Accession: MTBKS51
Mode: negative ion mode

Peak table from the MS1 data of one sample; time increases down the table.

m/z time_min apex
174.828 9.79 2.5e1
141.869 9.79 1.8e1
100.930 9.79 1.6e1
143.862 9.79 9.1e0
197.808 9.81 6.2e1
170.831 9.81 4.2e1
199.803 9.81 3.0e1
485.280 9.81 2.3e1
160.843 9.82 5.4e1
199.807 9.82 3.1e1
138.872 9.82 1.1e1
146.936 9.83 1.1e1
125.873 9.83 4.2e1
103.921 9.84 1.1e1
136.872 9.85 1.2e1
102.946 9.86 2.0e1
174.831 9.86 1.8e1
178.975 9.86 9.1e0
170.835 9.87 4.5e1
134.984 9.88 1.1e1
180.854 9.88 8.8e0
179.838 9.89 6.1e0
176.836 9.89 7.1e0
100.934 9.90 1.5e1
207.830 9.91 8.1e0
339.198 9.93 1.0e1
207.822 9.94 8.1e0
170.835 9.94 4.5e1
145.929 9.94 1.1e1
103.921 9.94 1.0e1
168.839 9.95 2.8e1
151.872 9.95 7.1e0
112.986 9.95 6.1e0
195.810 9.96 5.1e1
170.831 9.96 4.4e1
101.941 9.96 6.1e0
117.927 9.97 2.0e1
163.838 9.98 6.1e0
127.868 9.99 1.8e1
146.938 9.99 1.6e1
134.892 9.99 1.5e1
136.879 10.00 1.7e1
205.835 10.01 6.3e0
174.830 10.02 1.7e1
316.722 10.02 1.1e1
180.851 10.02 8.1e0
201.797 10.02 7.1e0
206.981 10.02 6.1e0
102.950 10.03 1.8e1
712.350 10.03 7.1e0
115.919 10.04 3.9e1
675.355 10.05 6.7e1
485.269 10.05 2.2e1
162.976 10.05 1.2e1
721.359 10.06 3.1e1
722.354 10.06 1.3e1
114.936 10.06 1.1e1
123.903 10.06 8.1e0
173.875 10.06 8.0e0
102.947 10.07 2.6e1
485.275 10.07 2.0e1
162.986 10.08 9.1e0
100.929 10.09 2.0e1
134.896 10.11 1.9e1
145.931 10.11 1.0e1
103.914 10.12 1.5e1
118.935 10.12 8.1e0
170.834 10.13 4.8e1
172.830 10.13 4.3e1
138.872 10.13 1.0e1
676.370 10.14 1.5e1
135.898 10.15 9.1e0
179.838 10.16 9.1e0
161.865 10.16 2.0e1
182.859 10.16 8.1e0
115.922 10.17 3.3e1
114.938 10.17 1.0e1
174.831 10.18 2.9e1
721.366 10.18 2.4e1
206.972 10.19 1.2e1
178.976 10.20 9.7e0
216.844 10.20 7.3e0
195.812 10.22 6.0e1
170.831 10.22 4.2e1
137.010 10.22 4.5e1
293.177 10.22 7.1e0
168.837 10.25 3.6e1
134.890 10.25 2.5e1
145.930 10.25 1.3e1
159.861 10.25 1.1e1
118.992 10.25 1.0e1
180.864 10.25 9.1e0
112.983 10.27 8.1e0
201.805 10.28 1.1e1
137.006 10.29 3.6e1
174.827 10.29 2.0e1
101.928 10.29 6.1e0
125.874 10.30 3.9e1
676.348 10.30 2.4e1
675.355 10.31 6.1e1
160.841 10.31 5.0e1
722.354 10.31 1.5e1
677.368 10.31 9.1e0
562.322 10.31 7.1e0
135.891 10.31 6.1e0
136.867 10.32 1.0e1
101.933 10.33 7.1e0
134.986 10.33 9.1e0
103.921 10.33 9.0e0
114.936 10.33 8.1e0
339.195 10.34 9.1e0
249.186 10.35 1.6e1
199.804 10.38 3.7e1
216.854 10.38 7.1e0
136.874 10.38 1.3e1
168.836 10.41 3.5e1
201.801 10.41 8.1e0
100.935 10.42 1.4e1
125.872 10.43 4.2e1
177.846 10.43 1.0e1
103.920 10.43 1.0e1
138.868 10.44 9.5e0
397.142 10.44 8.0e0
134.982 10.44 7.1e0
125.922 10.44 8.9e0
405.259 10.45 9.2e0
162.839 10.46 5.5e1
195.812 10.46 5.4e1
178.836 10.46 9.1e0
184.865 10.46 6.1e0
145.925 10.47 8.1e0
102.950 10.48 2.0e1
138.873 10.48 8.3e0
162.977 10.48 8.1e0
118.992 10.48 7.1e0
170.833 10.49 5.9e1
178.972 10.49 7.1e0
172.835 10.52 4.4e1
117.928 10.52 2.4e1
163.862 10.54 1.3e1
439.940 10.56 9.4e0
114.936 10.56 9.1e0
102.946 10.57 2.0e1
155.864 10.58 6.1e0
199.800 10.59 4.1e1
100.931 10.59 2.1e1
135.900 10.59 9.1e0
125.871 10.60 4.7e1
676.367 10.60 1.9e1
379.212 10.60 1.3e1
419.977 10.60 6.8e0
137.005 10.60 3.6e1
161.864 10.60 1.3e1
145.934 10.60 6.4e0
183.016 10.62 1.5e1
117.927 10.63 2.2e1
159.865 10.63 1.2e1
160.842 10.65 5.4e1
141.868 10.65 1.4e1
134.892 10.66 3.0e1
146.933 10.66 8.1e0
562.333 10.66 8.1e0
178.974 10.68 8.1e0
162.980 10.69 1.5e1
102.947 10.69 1.3e1
103.918 10.71 1.3e1
163.866 10.71 1.0e1
180.874 10.71 8.8e0
174.828 10.72 3.0e1
153.866 10.72 8.1e0
136.877 10.73 1.9e1
143.863 10.73 9.1e0
297.731 10.73 6.1e0
151.871 10.73 6.1e0
157.860 10.74 9.1e0
146.933 10.74 9.1e0
199.805 10.75 4.5e1
125.875 10.75 3.9e1
117.925 10.76 1.8e1
141.864 10.76 1.4e1
138.869 10.76 1.1e1
112.983 10.76 1.1e1
163.869 10.77 1.3e1
164.828 10.77 1.2e1
143.867 10.79 1.5e1
118.994 10.79 6.1e0
183.009 10.80 1.1e1
103.920 10.80 9.1e0
100.927 10.81 1.6e1
153.871 10.81 8.6e0
437.946 10.82 7.1e0
112.985 10.82 6.1e0
195.810 10.82 5.8e1
117.928 10.82 1.9e1
134.987 10.82 9.1e0
179.844 10.82 8.1e0
162.985 10.83 1.2e1
265.145 10.84 1.3e1
134.888 10.85 3.2e1
379.214 10.85 1.4e1
